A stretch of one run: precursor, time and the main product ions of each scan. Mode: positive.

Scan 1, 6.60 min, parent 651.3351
tall, > 40 %: 651.3375
short, ≤ 10 %: 141.0861	196.0435	197.0906	242.8632	255.2461	315.0313	380.8390	391.1649	404.1601	410.0437	423.2125	438.0879	448.1732	469.3165	477.1825	524.2461	535.3020	537.2419	575.2391	603.3392	611.3518	613.3745	622.0161	628.1922	631.3475	649.1896	649.4706

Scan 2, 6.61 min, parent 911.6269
tall, > 40 %: 911.6221
short, ≤ 10 %: 157.1192	205.0103	231.1591	233.1742	312.0461	321.1260	376.2205	448.1725	449.1739	465.2894	481.3522	554.0123	555.0071	569.7844	570.2953	571.1756	575.5499	608.7347	711.4352	728.3973	752.4688	836.8799	854.3739	893.1601	908.5366	908.7121	909.4736

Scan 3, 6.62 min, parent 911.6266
tall, > 40 %: 911.6256
short, ≤ 10 %: 153.0663	161.0203	194.0698	312.1152	325.9825	340.2587	355.0147	421.0374	431.0959	448.1779	464.2853	469.3301	472.1769	494.1184	565.3171	574.2960	584.4296	590.3464	596.2054	613.4299	638.0224	721.4372	794.3773	795.3403	849.0416	873.0494	907.6503

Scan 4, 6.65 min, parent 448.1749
tall, > 40 %: 404.1867	448.1758
medium, 10–40 %: 173.1294	174.1339	255.2150	287.2018
short, ≤ 10 %: 97.0987	149.0902	159.0799	173.0980	185.1281	198.0290	199.1225	199.1497	214.1646	215.1420	227.1407	253.2110	272.9951	279.2047	293.2275	298.2204	300.0504	317.0119	325.2542	405.1833	428.3605	446.3653

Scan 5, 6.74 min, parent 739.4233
tall, > 40 %: 599.4982	739.4249
medium, 10–40 %: 165.1664	175.1387	245.2341	600.5080
short, ≤ 10 %: 109.0983	194.1068	200.8938	210.1171	263.2404	264.2373	279.2292	281.1862	283.2433	283.2701	291.1791	342.1988	382.9914	400.1621	467.3029	592.2928	599.4409	601.5084	679.9147	697.9534	719.4613	737.4905

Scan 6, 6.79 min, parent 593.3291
tall, > 40 %: 593.3309
short, ≤ 10 %: 99.9891	124.1174	154.9359	174.1360	179.1723	185.0938	205.1923	224.1006	281.1052	285.2755	321.2538	325.2110	331.1755	337.1031	380.1964	411.8449	437.2267	502.3268	504.3240	528.0460	532.3113	535.0009	547.1555	549.4158	555.0289	563.3457	591.3577

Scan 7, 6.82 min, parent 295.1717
tall, > 40 %: 105.0684	134.0690	135.0777	165.0358
medium, 10–40 %: 103.0473	133.0626	133.0825	137.0372	138.0464	149.0199	166.0376	193.9977	201.1209	207.0842	217.1537	225.1577	233.2238	267.0880	277.1540	282.1171	283.0353
short, ≤ 10 %: 102.0868	143.0822	165.1259	218.1648	236.9632	237.9865	256.9594

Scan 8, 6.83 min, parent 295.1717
tall, > 40 %: 105.0684	133.0612	135.0793	165.0341	167.0298
medium, 10–40 %: 107.0761	134.0696	135.1258	136.0811	136.0967	145.0854	161.0938	166.0346	166.0572	174.0975	179.0539	180.0554	181.0534	194.9799	203.0758	217.1136	217.1590	220.1041	251.1232	282.1037	293.1770
short, ≤ 10 %: 106.0786	165.0911

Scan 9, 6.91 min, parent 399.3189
tall, > 40 %: 125.0566	125.9962	177.0372	229.9353	268.9303	270.0943	275.9749	290.2035	309.1304	341.1807	357.1528	358.1554	371.9729	375.1646	397.2333
medium, 10–40 %: 136.9611	157.0934	189.0592	217.1652	305.1021	310.2048	311.9587	334.9395	337.2051	356.1551	358.4014	372.9644	376.3890

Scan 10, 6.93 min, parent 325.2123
tall, > 40 %: 186.2195	325.2130
medium, 10–40 %: 165.0915	190.9066	233.1239	238.0854	257.0156	295.1889
short, ≤ 10 %: 160.9799

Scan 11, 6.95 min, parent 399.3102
tall, > 40 %: 399.3081
medium, 10–40 %: 227.0358	332.2202
short, ≤ 10 %: 128.9534	149.1582	171.1127	181.0931	217.1072	219.0210	229.9164	272.9443	277.1562	294.1756	315.1808	337.2125	339.2029	341.1777	357.1480	359.1877	360.2303	375.1619	393.9791	397.2935

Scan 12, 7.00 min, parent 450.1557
tall, > 40 %: 135.0786
medium, 10–40 %: 107.0448	133.0542	133.0981	167.9921	174.1311	215.0692	265.1608	281.1790	294.2161	300.0158	313.0394	316.0809	318.0805	394.2419	397.1110	405.3393	415.2653	431.1891	450.1543
short, ≤ 10 %: 227.1075	270.1556	282.2237	326.9761	329.2411	348.2032	371.2904	394.0904

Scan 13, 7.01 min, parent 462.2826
tall, > 40 %: 402.2569	462.2786
medium, 10–40 %: 143.0879	148.0711	161.0187	181.1174	190.1238	232.0901	269.1473	277.1681	283.1112	285.0320	290.1303	315.1528	342.2376	350.1538	359.1710	360.1981	394.1974	407.2982	444.0277
short, ≤ 10 %: 217.2000	303.2318	342.1913	378.2179	403.2568

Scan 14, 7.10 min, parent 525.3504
tall, > 40 %: 525.3514
short, ≤ 10 %: 117.0890	125.0973	147.1165	184.0737	207.1325	236.1561	275.1006	276.1592	313.1934	317.1804	323.1898	325.1259	325.2138	327.1460	377.1978	389.2444	459.7588	461.0864	481.3471	482.3284	483.2097	484.3034	505.3296	507.2343	522.2451	522.3359	522.8383

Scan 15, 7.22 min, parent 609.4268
tall, > 40 %: 307.2001
medium, 10–40 %: 157.0914	159.0281	177.0958	256.2623	285.0088	305.2430	317.1000	320.1488	325.1903	338.0657	341.1889	406.9954	439.1801	507.0431	507.2359	550.3029	606.4311	607.3716
short, ≤ 10 %: 135.1154	234.1273	311.2927	316.1030	361.1284	379.3358	466.2477	522.2722

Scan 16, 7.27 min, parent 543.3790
tall, > 40 %: 313.1929	389.2476	447.2953
medium, 10–40 %: 109.0918	115.0738	117.0907	118.0918	125.1086	157.1203	165.1273	175.1042	175.1295	229.1243	231.1626	289.1462	296.0716	311.2835	331.2048	349.1641	425.2588	482.9887	488.3249	504.2794	505.3299	505.3633	506.3326	506.3556	540.4523

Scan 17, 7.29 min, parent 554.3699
tall, > 40 %: 554.3680
short, ≤ 10 %: 117.0901	137.0799	175.1330	314.2009	331.2072	340.2705	341.3266	366.3418	371.2392	387.2375	389.2171	389.2512	390.2436	391.2531	429.2757	447.3434	448.2928	449.2904	479.3314	483.2307	497.2903	505.3317	506.3243	525.1292	541.4214	551.3704	551.8774

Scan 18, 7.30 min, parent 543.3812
tall, > 40 %: 117.0883	233.1728	331.2053	447.2892	505.3380
medium, 10–40 %: 113.1151	175.1262	215.1642	273.1630	291.2089	310.2346	311.1577	313.1966	314.2155	330.1816	368.2806	371.1835	387.0678	388.2370	389.2451	390.2397	391.1393	429.2796	448.3058	481.3022	487.3456	506.3406	528.4819

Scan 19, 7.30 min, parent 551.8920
tall, > 40 %: 175.1369	340.3216	447.2916
medium, 10–40 %: 99.0778	165.0116	186.1267	189.0895	233.1441	233.1719	243.1393	263.0349	264.1143	281.1745	303.0782	331.2100	341.3254	347.8970	350.2543	387.2141	389.2655	474.2994	492.4041	500.2981	505.3497	506.3575	528.7671	549.2307	549.3354

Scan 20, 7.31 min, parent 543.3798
tall, > 40 %: 117.0902	331.2012	389.2530	447.2932	505.3399
medium, 10–40 %: 95.0872	108.0850	115.0710	157.1258	175.1369	225.1493	233.1756	242.2842	242.9691	265.1657	313.2003	329.1890	390.2508	425.1383	429.2753	448.2973	482.2780	483.2740	487.3257	501.3665	503.2430	507.3514	524.3442

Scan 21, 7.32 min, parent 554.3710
tall, > 40 %: 554.3726
short, ≤ 10 %: 117.0896	147.1185	175.1314	194.0137	233.1836	261.1168	283.2642	291.1294	310.1884	311.2910	313.1956	320.1922	327.2102	331.2085	333.1854	340.3192	355.0716	364.1852	366.3322	389.2433	447.2932	448.2992	479.3280	487.3331	492.2879	521.3048	551.3389

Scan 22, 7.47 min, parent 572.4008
tall, > 40 %: 117.0899	175.1337	447.2912	505.3329
medium, 10–40 %: 115.0486	115.0786	157.1017	177.1647	182.0807	213.1170	233.1780	266.1383	267.1387	291.2168	303.2331	322.2105	368.3528	369.3564	370.3815	371.2431	389.2503	389.3067	390.2483	445.2769	506.3393	553.3928	563.3871	570.3726

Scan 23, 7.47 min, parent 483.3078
tall, > 40 %: 357.2374	483.3089
medium, 10–40 %: 358.2442
short, ≤ 10 %: 135.9192	165.0514	217.1558	228.0765	234.1191	253.1889	305.8166	306.1086	323.1781	337.2057	351.1963	352.1968	355.2293	358.1671	359.2507	371.7906	389.8038	399.2365	422.2555	480.2787	481.2962

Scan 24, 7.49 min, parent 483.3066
tall, > 40 %: 357.2435	483.3126
medium, 10–40 %: 358.2448	481.3071
short, ≤ 10 %: 98.1027	127.0939	149.1243	175.1425	179.0690	186.1597	198.0331	200.0878	220.1075	263.1565	321.2000	337.2142	355.2183	356.1725	358.2044	358.3412	359.2446	373.2599	375.2439	379.3720	407.8184	476.9051

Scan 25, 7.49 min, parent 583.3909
tall, > 40 %: 583.3882
short, ≤ 10 %: 117.0847	157.1048	175.1310	184.0726	226.9541	255.1480	273.1671	301.3111	305.2511	331.2098	345.1238	369.2330	387.2406	389.2500	391.2822	396.2361	429.2798	445.2701	447.2971	448.2965	455.1981	505.3315	540.2938	557.9583	558.0362	563.3643	580.8892

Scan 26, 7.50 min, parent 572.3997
tall, > 40 %: 389.2484	447.2908	505.3301
medium, 10–40 %: 99.0795	117.0873	175.1306	233.1748	255.1482	266.1452	313.2060	331.2070	332.2049	371.2457	390.2463	430.2819	445.2729	446.2867	448.2958	449.2866	487.3293	503.3174	506.3387	545.3704	561.3524	562.3555	563.3699	570.3856	570.4322

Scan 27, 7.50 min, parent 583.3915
tall, > 40 %: 583.3923
short, ≤ 10 %: 117.0891	155.0683	175.1361	186.1196	233.1738	235.1240	237.0741	259.2366	273.1705	277.2094	313.1937	319.2737	332.2129	389.2523	390.2560	416.1513	447.2936	448.3042	505.3381	507.3249	535.3122	535.6671	546.2762	558.0300	563.3750	577.3455	580.3774

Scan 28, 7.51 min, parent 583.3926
tall, > 40 %: 583.3920
short, ≤ 10 %: 115.1123	117.0884	147.0602	215.1594	244.1635	255.1614	258.1708	300.1812	313.1946	336.2163	369.2254	389.2526	390.2763	412.3355	419.1408	437.2199	447.2819	467.3125	469.8191	502.3842	503.3211	505.3424	506.3271	547.3765	563.3715	564.4285	566.0563

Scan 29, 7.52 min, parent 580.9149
tall, > 40 %: 117.0915	233.1742	313.2030	389.2432	447.2959	563.3941
medium, 10–40 %: 138.0520	166.0892	175.1311	223.1231	255.1496	321.2204	331.2059	366.3403	372.2116	377.2369	388.2330	390.2111	425.3056	436.3116	487.3316	489.3257	506.3341	519.3322	525.2386	563.3073	564.2898	564.3674

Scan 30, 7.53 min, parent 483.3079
tall, > 40 %: 357.2392	483.3078
short, ≤ 10 %: 105.0728	131.0815	135.0827	179.0700	186.1093	208.1326	210.0643	220.1148	236.1290	237.1084	258.9327	283.2566	300.0631	349.2162	356.2221	363.1557	375.2009	377.1184	397.2444	397.2970	409.2643	418.2083	440.1843	480.2464	481.4416

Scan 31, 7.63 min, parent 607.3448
tall, > 40 %: 607.3453
medium, 10–40 %: 379.1746	435.1888	548.3548
short, ≤ 10 %: 95.0829	167.9843	172.0793	175.1340	203.1779	211.1455	237.1457	243.1070	251.1622	263.2266	328.3354	329.1831	336.1784	337.0952	348.2115	386.2531	397.1850	415.2142	462.2996	467.3221	493.2876	551.3229	592.2977	592.6055

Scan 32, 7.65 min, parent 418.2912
tall, > 40 %: 418.2902
medium, 10–40 %: 184.0840	213.9296	261.0235	286.0354	304.1533	306.1660	316.0770	336.2915	363.9948	364.0842
short, ≤ 10 %: 135.0945	167.9909	175.1127	184.1259	195.0785	197.0959	215.0247	216.0713	223.1063	243.0909	260.0156	306.2258	307.3361	317.0898	360.2465	364.1620	366.6512

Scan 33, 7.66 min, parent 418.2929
tall, > 40 %: 418.2936
medium, 10–40 %: 95.0879	105.0679	124.9946	155.0006	159.0087	184.0793	187.0775	208.1048	209.1273	223.9445	259.9995	260.0580	262.0920	274.0016	283.9598	289.2202	289.9778	306.1684	316.0787	375.2820	408.3274	415.4075
short, ≤ 10 %: 136.9264	211.1130	248.0866	357.2433	404.0486

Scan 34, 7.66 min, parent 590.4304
tall, > 40 %: 157.1207	175.1427	244.1317	262.1452	530.3412	588.3414
medium, 10–40 %: 113.0566	117.0895	139.0699	191.0722	205.1125	216.1320	226.1240	233.1754	234.1494	267.1417	299.0913	309.2394	331.2713	367.1842	367.2603	400.7760	416.1841	418.2173	470.3280	504.3203	530.2566	531.3348

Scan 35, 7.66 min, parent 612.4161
tall, > 40 %: 612.4139
medium, 10–40 %: 505.3308
short, ≤ 10 %: 117.0885	149.1242	163.1506	167.9929	168.9977	175.1370	211.1476	215.1420	227.1289	228.0981	241.1599	310.9871	330.1580	331.2782	340.2428	345.6872	389.2453	390.2134	404.1963	421.3517	448.3088	549.3837	554.2092	559.0252	564.3738	609.3569

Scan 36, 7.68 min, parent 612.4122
tall, > 40 %: 612.4106
short, ≤ 10 %: 128.0361	157.0997	175.1291	182.0784	186.1205	233.1753	246.1001	255.1749	295.1645	331.2080	341.2413	350.1785	367.2805	389.2468	430.3036	447.2917	463.3322	470.1881	500.3113	503.3349	504.2941	505.3367	506.3284	547.2518	563.3682	609.3610	610.3297

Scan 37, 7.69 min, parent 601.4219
tall, > 40 %: 117.0898	389.2478	447.2867	505.3345	563.3751
medium, 10–40 %: 115.0741	151.0746	157.1187	173.1192	175.1307	176.1325	186.1262	215.1629	223.1357	233.1748	251.1889	257.0789	371.2365	387.2325	390.2536	445.2701	448.2940	491.2708	503.3028	507.3398	543.3733	561.3530	564.3751

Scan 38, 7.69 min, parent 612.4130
tall, > 40 %: 612.4143
short, ≤ 10 %: 117.0923	184.9915	197.1182	206.0335	262.1427	283.2692	292.2208	299.1279	301.1624	302.7075	313.2025	331.2300	340.2101	384.1669	387.2344	389.2581	390.2510	447.2985	472.9554	477.3080	487.3161	505.3300	506.3388	529.4175	595.4626	603.3976	610.4083

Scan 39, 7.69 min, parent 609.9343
tall, > 40 %: 117.0885	152.1008	155.1106	175.1336	273.1846	283.2604	297.2270	313.1959	389.2550	390.2569	447.2906	505.3457	513.1595	563.3864
medium, 10–40 %: 140.0620	186.1237	285.0972	310.2890	321.2192	331.2131	371.2347	389.2120	419.0236	419.3110	565.0139	577.3804	595.2571	608.3451

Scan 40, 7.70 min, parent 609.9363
tall, > 40 %: 117.0883	233.1743	283.2603	389.2474	390.2574	563.3776	607.3375	608.3556
medium, 10–40 %: 98.9181	115.0718	122.1025	142.0784	159.0441	175.1279	177.1121	177.1602	186.1362	197.1216	211.1271	297.2667	313.1998	314.2023	387.2360	388.2342	447.3036	505.3375	562.3804	569.0651

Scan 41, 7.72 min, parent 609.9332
tall, > 40 %: 117.0921	151.1490	167.9894	169.9690	186.1224	199.1143	219.1306	269.1235	273.2003	305.1403	311.1665	313.1930	315.1819	317.2160	329.1852	330.1842	331.2269	335.2316	389.2616	422.3051	447.2957	505.3413	561.3308	564.3575	571.1795	607.3530	608.3421	608.3864

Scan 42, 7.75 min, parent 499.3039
tall, > 40 %: 499.3015
short, ≤ 10 %: 125.0947	162.0979	167.9908	187.1047	189.1019	191.1466	199.9661	221.1387	252.1296	259.2270	289.0982	290.1845	300.2069	305.3101	333.0767	335.2159	336.2172	337.2158	356.3037	370.2230	371.2563	432.3965	440.3346	442.2937	460.7870	497.2499	497.3176

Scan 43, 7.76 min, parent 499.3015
tall, > 40 %: 499.3036
medium, 10–40 %: 149.0374	166.0931	166.9808	189.1024	205.1109	255.1882	275.0955	335.2112	336.2147	396.2319
short, ≤ 10 %: 131.0794	135.0756	176.8759	188.0959	194.1246	197.0924	265.1234	267.1406	303.1402	308.3374	325.2329	338.2448	344.1988	436.1597	443.2901	496.1321	497.3362

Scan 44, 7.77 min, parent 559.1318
tall, > 40 %: 559.1299
medium, 10–40 %: 104.9893	163.0961	225.0561	239.1462	240.1414	267.0047	268.9547	286.0052	300.0562	301.2105	302.0653	420.2714	527.4026
short, ≤ 10 %: 161.0933	191.0011	206.1028	224.0711	226.1006	263.1644	268.9945	282.0446	289.0014	338.1284	346.9683	388.2389	420.0836	477.1977

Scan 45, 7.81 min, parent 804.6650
tall, > 40 %: 146.9825	621.4808	745.4802
medium, 10–40 %: 184.0722	463.2464	463.2966	464.2885	465.2491	502.3410	599.5223	600.4921	622.4926	623.5010	745.4312	746.4918	747.5024
short, ≤ 10 %: 119.0720	137.1327	207.9846	238.9038	243.0909	245.2281	344.1770	443.2947	501.0190	619.4822	632.3436	801.4344

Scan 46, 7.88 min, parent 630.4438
tall, > 40 %: 117.0862	175.1292	447.2832	505.3334
medium, 10–40 %: 101.0586	123.1009	137.1046	157.1192	159.1388	197.1273	233.1728	291.2173	313.1816	331.1981	331.2215	371.2490	389.2570	390.2437	415.2335	445.2654	448.2753	506.3303	561.3514	563.3242	563.3973	603.3915	621.4457	628.4888

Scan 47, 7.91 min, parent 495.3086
tall, > 40 %: 495.3126
medium, 10–40 %: 355.2253
short, ≤ 10 %: 128.0334	144.0860	163.0728	182.0832	196.0442	206.0890	214.1285	258.1056	356.2267	359.3277	375.3310	452.3271	463.2693	463.2970

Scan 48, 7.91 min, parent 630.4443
tall, > 40 %: 117.0901	389.2474	447.2911	505.3428
medium, 10–40 %: 99.0802	115.0855	175.1084	175.1326	186.1477	215.1591	233.1582	265.1537	313.1974	314.2011	331.1992	332.2246	371.2445	445.2845	448.2347	448.2790	487.3213	503.3316	506.3286	563.3324	563.3801	564.3869	619.3914	621.4262

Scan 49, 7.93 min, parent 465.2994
tall, > 40 %: 357.2409	465.3029
medium, 10–40 %: 358.2468
short, ≤ 10 %: 133.0830	149.0641	163.0392	163.1058	168.1490	173.0971	181.1066	190.1233	191.0936	195.0959	208.9874	209.1263	232.1340	235.1024	250.1496	251.1549	267.2572	269.0542	284.2975	306.2125	337.1196	348.1792	352.2251	358.1685	463.2791

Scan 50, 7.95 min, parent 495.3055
tall, > 40 %: 495.3105
medium, 10–40 %: 355.2242	356.2332
short, ≤ 10 %: 164.0721	178.1199	184.0692	209.1048	248.1096	345.7957	355.3555	357.2304	373.2290	399.3181	408.8010	463.2784	481.8453

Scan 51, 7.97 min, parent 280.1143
tall, > 40 %: 167.9938
medium, 10–40 %: 165.1074	169.9879	201.0457	211.1006
short, ≤ 10 %: 135.0116	169.0047	219.0494	219.9409	222.1364	249.0896

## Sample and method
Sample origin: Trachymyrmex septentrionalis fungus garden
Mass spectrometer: maXis
Study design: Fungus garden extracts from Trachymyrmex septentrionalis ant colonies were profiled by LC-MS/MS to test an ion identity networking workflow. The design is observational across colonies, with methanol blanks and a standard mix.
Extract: dichloromethane-methanol 2:1
Latitude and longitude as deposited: 33.08 N, 81.77 W
Material: fungus garden
Method: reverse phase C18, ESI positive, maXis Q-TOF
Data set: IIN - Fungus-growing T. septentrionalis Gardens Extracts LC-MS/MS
